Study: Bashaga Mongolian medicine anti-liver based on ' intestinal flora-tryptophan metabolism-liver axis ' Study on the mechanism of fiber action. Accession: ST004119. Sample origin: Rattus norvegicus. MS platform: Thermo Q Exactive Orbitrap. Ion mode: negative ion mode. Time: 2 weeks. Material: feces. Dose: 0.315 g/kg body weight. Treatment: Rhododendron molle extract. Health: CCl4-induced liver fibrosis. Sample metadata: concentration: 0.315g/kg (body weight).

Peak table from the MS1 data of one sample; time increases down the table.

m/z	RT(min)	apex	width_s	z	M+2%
286.0928	3.06	9.6e4	17	-	-
363.0757	3.06	9.4e4	15	-	-
419.1742	3.06	8.9e4	6	-	-
302.1719	3.06	8.8e4	21	-	-
333.0760	3.06	8.7e4	19	-	-
367.1062	3.06	8.5e4	34	-	-
215.0554	3.06	8.4e4	27	-	-
784.1493	3.06	8.4e4	13	-	-
272.0232	3.06	8.0e4	13	-	-
399.0866	3.06	7.7e4	11	-	-
193.0534	3.06	7.5e4	11	-	-
263.0230	3.06	7.3e4	25	-	-
240.0874	3.06	7.2e4	42	-	-
375.0390	3.06	6.7e4	11	-	-
328.1876	3.06	6.4e4	11	-	-
284.0233	3.06	6.1e4	17	-	-
263.1136	3.06	5.9e4	8	-	-
341.1353	3.06	5.1e4	21	-	-
182.0814	3.06	4.2e4	10	-	-
229.1553	3.09	5.1e5	13	-	-
204.0294	3.09	3.3e5	8	-	-
260.1139	3.09	1.9e5	13	-	-
229.0170	3.09	1.6e5	13	-	-
319.1397	3.09	1.4e5	19	-	-
186.0400	3.09	1.3e5	8	-	-
317.0335	3.09	1.3e5	27	-	-
193.0975	3.09	1.1e5	8	-	-
293.1508	3.09	1.0e5	17	-	-
215.0491	3.09	1.0e5	11	-	-
333.0649	3.09	8.8e4	32	-	-
224.0557	3.09	5.9e4	34	-	-
201.0220	3.13	3.3e5	11	-	-
301.0939	3.13	2.5e5	13	-	-
293.0702	3.13	2.4e5	13	-	-
269.0778	3.13	2.2e5	8	-	-
389.0520	3.13	2.1e5	8	-	-
240.0509	3.13	9.3e4	11	-	-
307.9904	3.13	9.2e4	11	-	-
148.0393	3.13	9.1e4	11	-	-
194.0451	3.13	7.2e4	30	-	-
